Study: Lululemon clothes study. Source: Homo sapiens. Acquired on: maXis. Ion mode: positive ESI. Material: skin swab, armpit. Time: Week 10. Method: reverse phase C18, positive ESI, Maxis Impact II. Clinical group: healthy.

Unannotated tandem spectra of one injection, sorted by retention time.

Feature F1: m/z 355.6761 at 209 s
* 97.0140 / 9
* 97.0631 / 9
* 104.1077 / 14
* 115.0537 / 9
* 135.0955 / 10
* 153.0921 / 10
* 184.0726 / 100
* 185.0796 / 12
* 193.1216 / 24
* 211.1298 / 12
* 230.1239 / 10
* 236.1023 / 14
* 238.1243 / 11
* 241.0909 / 9

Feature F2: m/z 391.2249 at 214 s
* 95.0823 / 15
* 97.0664 / 20
* 135.0799 / 16
* 156.1411 / 16
* 162.0259 / 36
* 176.0353 / 17
* 187.0759 / 17
* 195.1743 / 30
* 196.1781 / 23
* 213.1826 / 30
* 359.1720 / 15
* 374.1582 / 18
* 374.1985 / 42
* 391.2245 / 100

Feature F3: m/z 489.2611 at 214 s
* 97.0655 / 10
* 145.0579 / 10
* 161.1325 / 11
* 205.1182 / 13
* 239.1765 / 12
* 246.0711 / 10
* 249.1495 / 10
* 253.0863 / 12
* 263.1293 / 10
* 276.2029 / 10
* 293.2123 / 25
* 472.2592 / 10
* 487.2422 / 11
* 489.2636 / 100

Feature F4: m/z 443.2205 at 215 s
* 103.0761 / 26
* 129.0922 / 18
* 147.1041 / 23
* 179.0492 / 13
* 189.0329 / 15
* 226.0906 / 15
* 239.0954 / 10
* 247.1701 / 11
* 329.1181 / 96
* 330.1186 / 33
* 331.1317 / 34
* 425.2701 / 21
* 441.2102 / 11
* 443.2223 / 100

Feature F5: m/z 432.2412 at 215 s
* 137.0614 / 40
* 151.1132 / 40
* 155.1348 / 43
* 185.0982 / 43
* 227.0658 / 40
* 275.1646 / 41
* 293.2085 / 42
* 318.1368 / 59
* 349.1810 / 48
* 352.6654 / 40
* 414.2268 / 100
* 417.2199 / 53
* 430.2321 / 49
* 432.2440 / 85

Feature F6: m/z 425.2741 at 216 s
* 85.0660 / 28
* 103.0765 / 100
* 103.1059 / 19
* 104.0808 / 21
* 117.0944 / 28
* 129.0911 / 27
* 147.1018 / 84
* 177.1173 / 20
* 178.1152 / 23
* 239.0940 / 24
* 297.1926 / 26
* 317.1226 / 20
* 423.1912 / 20
* 423.2307 / 25

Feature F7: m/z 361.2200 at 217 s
* 99.0798 / 12
* 121.1018 / 9
* 122.0274 / 9
* 163.0809 / 7
* 165.1333 / 7
* 205.1598 / 24
* 222.1973 / 6
* 223.1704 / 100
* 224.1722 / 10
* 241.1794 / 57
* 242.1849 / 23
* 326.1768 / 9
* 346.2074 / 8
* 361.2180 / 21

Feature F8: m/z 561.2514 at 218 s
* 123.0444 / 17
* 162.0659 / 17
* 170.1113 / 16
* 171.1075 / 18
* 184.0748 / 17
* 221.1533 / 17
* 247.0583 / 17
* 304.1050 / 16
* 335.1982 / 27
* 349.1686 / 17
* 386.6555 / 16
* 443.2077 / 19
* 542.2479 / 16
* 561.2573 / 100

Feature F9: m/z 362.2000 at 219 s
* 113.0990 / 20
* 122.0286 / 62
* 141.0889 / 100
* 142.1027 / 21
* 155.1119 / 20
* 163.0433 / 23
* 165.1223 / 20
* 189.1181 / 21
* 223.1629 / 21
* 224.1723 / 22
* 241.1802 / 55
* 280.0909 / 23
* 343.2054 / 20
* 362.2021 / 48

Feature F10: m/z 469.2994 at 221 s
* 103.0760 / 100
* 116.0171 / 16
* 129.0929 / 57
* 146.1143 / 17
* 147.1028 / 55
* 162.0223 / 49
* 173.1164 / 39
* 174.1199 / 21
* 177.1113 / 28
* 179.0278 / 29
* 217.1460 / 24
* 227.1291 / 20
* 297.2050 / 23
* 467.2556 / 46

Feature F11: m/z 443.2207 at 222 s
* 162.0238 / 29
* 163.1136 / 18
* 167.1069 / 25
* 179.0481 / 39
* 181.1225 / 16
* 193.1217 / 15
* 247.1690 / 19
* 248.1714 / 16
* 249.1830 / 24
* 265.1780 / 24
* 266.1814 / 25
* 331.1338 / 20
* 426.1940 / 23
* 443.2207 / 100

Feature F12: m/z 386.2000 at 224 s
* 97.0657 / 29
* 149.0953 / 19
* 189.1270 / 21
* 211.1501 / 28
* 218.1082 / 21
* 231.0692 / 24
* 247.1722 / 39
* 265.1824 / 46
* 266.1863 / 28
* 349.2068 / 24
* 351.1223 / 22
* 369.1517 / 32
* 369.2256 / 23
* 386.2003 / 100

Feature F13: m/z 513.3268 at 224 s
* 89.0620 / 24
* 99.0492 / 12
* 103.0760 / 100
* 129.0724 / 19
* 129.0916 / 45
* 133.0855 / 38
* 147.1029 / 46
* 173.1168 / 31
* 184.0754 / 16
* 191.1274 / 13
* 235.1546 / 13
* 351.8018 / 12
* 439.2894 / 12
* 513.3242 / 26

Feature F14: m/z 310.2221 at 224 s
* 103.0731 / 42
* 123.1023 / 42
* 125.0942 / 28
* 131.0814 / 30
* 162.0251 / 56
* 175.1485 / 58
* 179.0496 / 79
* 189.1275 / 30
* 211.1710 / 100
* 225.0786 / 29
* 275.1971 / 39
* 293.2139 / 97
* 300.2011 / 42
* 308.2283 / 54

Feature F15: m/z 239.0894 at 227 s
* 138.0934 / 4
* 151.0785 / 11
* 159.0807 / 11
* 177.0932 / 18
* 192.0959 / 14
* 195.1385 / 11
* 221.0735 / 13
* 225.2831 / 3
* 239.0888 / 100

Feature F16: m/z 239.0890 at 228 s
* 85.0266 / 9
* 88.0779 / 10
* 141.0439 / 7
* 152.0595 / 8
* 160.1075 / 8
* 184.1159 / 10
* 206.9749 / 5
* 208.1397 / 7
* 209.0860 / 4
* 220.1481 / 6
* 221.1124 / 7
* 221.1361 / 9
* 222.1590 / 7
* 239.0902 / 100

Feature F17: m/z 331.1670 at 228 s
* 76.0384 / 37
* 113.0624 / 40
* 127.1132 / 55
* 139.0514 / 59
* 149.0595 / 67
* 152.0840 / 37
* 160.0722 / 38
* 184.0758 / 60
* 207.0780 / 43
* 219.1416 / 38
* 286.1602 / 40
* 295.1895 / 100
* 297.2066 / 38
* 302.0845 / 55

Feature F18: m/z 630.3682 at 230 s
* 133.0625 / 32
* 144.0187 / 33
* 199.0930 / 29
* 209.0779 / 39
* 217.1082 / 28
* 231.1416 / 29
* 259.1714 / 29
* 274.2278 / 28
* 298.0390 / 33
* 341.2084 / 31
* 369.2369 / 30
* 613.3461 / 36
* 627.3527 / 49
* 630.3718 / 100

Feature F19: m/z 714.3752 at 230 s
* 184.0747 / 100
* 185.0779 / 6
* 205.1146 / 2
* 225.0751 / 2
* 249.1080 / 3
* 351.2170 / 3
* 352.1764 / 3
* 386.2350 / 4
* 388.2180 / 3
* 443.2313 / 3
* 582.3611 / 3
* 696.3927 / 3
* 712.3596 / 4
* 714.3781 / 53

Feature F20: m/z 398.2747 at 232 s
* 85.0466 / 3
* 103.0764 / 45
* 104.0776 / 6
* 117.0896 / 3
* 147.1014 / 27
* 191.1297 / 5
* 229.1074 / 3
* 235.1281 / 2
* 235.1499 / 3
* 279.1816 / 3
* 310.1464 / 3
* 340.1334 / 3
* 341.2122 / 5
* 398.2750 / 100

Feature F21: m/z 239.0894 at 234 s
* 85.0283 / 15
* 111.0836 / 12
* 139.1135 / 10
* 151.0738 / 8
* 153.1295 / 9
* 164.0777 / 9
* 167.0707 / 10
* 169.0483 / 10
* 179.1053 / 9
* 185.0789 / 11
* 196.0132 / 7
* 196.1359 / 10
* 216.1506 / 11
* 239.0900 / 100

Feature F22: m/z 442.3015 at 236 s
* 103.0766 / 16
* 147.1017 / 24
* 149.0966 / 5
* 151.1128 / 5
* 179.0491 / 6
* 191.1263 / 7
* 249.1859 / 7
* 267.1944 / 12
* 279.1952 / 5
* 329.1156 / 10
* 341.2126 / 5
* 385.2414 / 6
* 428.2086 / 5
* 442.3013 / 100

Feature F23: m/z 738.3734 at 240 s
* 104.1081 / 37
* 162.0201 / 28
* 179.0466 / 25
* 182.0247 / 24
* 184.0730 / 100
* 253.1369 / 24
* 271.2070 / 91
* 281.1758 / 41
* 369.6888 / 57
* 370.1948 / 51
* 371.1895 / 32
* 609.4937 / 26
* 736.2721 / 24
* 738.3719 / 84

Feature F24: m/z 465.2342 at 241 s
* 129.0554 / 23
* 143.0692 / 22
* 147.0424 / 17
* 155.0697 / 23
* 161.0809 / 34
* 179.0491 / 22
* 187.0982 / 37
* 217.1074 / 100
* 249.1354 / 58
* 261.1308 / 21
* 389.1895 / 17
* 433.2103 / 32
* 463.2575 / 23
* 465.2376 / 29

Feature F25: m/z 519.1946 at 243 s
* 93.0693 / 34
* 159.1208 / 35
* 213.1248 / 35
* 221.1059 / 29
* 261.1066 / 39
* 303.2339 / 33
* 321.2409 / 33
* 325.1479 / 31
* 340.2603 / 31
* 483.2995 / 29
* 499.2570 / 31
* 502.2830 / 28
* 517.2943 / 100
* 519.1943 / 97

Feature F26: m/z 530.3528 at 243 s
* 103.0759 / 37
* 125.0028 / 6
* 131.0822 / 6
* 147.1024 / 21
* 177.1085 / 8
* 257.2287 / 6
* 261.1101 / 7
* 291.1550 / 6
* 291.1943 / 6
* 348.6852 / 7
* 367.2516 / 6
* 429.2703 / 10
* 528.3264 / 7
* 530.3536 / 100

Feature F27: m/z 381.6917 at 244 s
* 104.1072 / 75
* 121.1017 / 31
* 149.0828 / 31
* 170.0646 / 30
* 181.1256 / 30
* 184.0745 / 100
* 189.1814 / 32
* 216.0684 / 31
* 236.0804 / 35
* 294.6846 / 34
* 319.1789 / 31
* 345.2539 / 35
* 354.1656 / 40
* 361.2351 / 32

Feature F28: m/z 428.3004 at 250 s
* 85.0291 / 4
* 99.0822 / 4
* 123.0821 / 4
* 141.0910 / 4
* 145.0786 / 3
* 151.1145 / 5
* 189.1665 / 6
* 207.1751 / 5
* 225.1861 / 8
* 231.1707 / 3
* 346.2278 / 3
* 412.2831 / 5
* 412.3168 / 4
* 428.2994 / 100

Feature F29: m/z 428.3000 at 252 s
* 95.0509 / 6
* 99.0817 / 13
* 141.0909 / 6
* 151.1102 / 7
* 189.1374 / 6
* 207.0959 / 6
* 209.1172 / 8
* 210.1436 / 7
* 211.0858 / 7
* 225.1110 / 6
* 393.2386 / 7
* 409.2581 / 8
* 426.2749 / 9
* 428.3014 / 100

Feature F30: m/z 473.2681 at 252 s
* 95.0867 / 9
* 137.1297 / 8
* 161.1332 / 20
* 162.0222 / 14
* 179.0487 / 100
* 179.1425 / 27
* 181.1220 / 9
* 197.1539 / 15
* 202.0843 / 9
* 213.1151 / 9
* 259.2086 / 7
* 277.2139 / 12
* 295.2263 / 12
* 473.2663 / 53
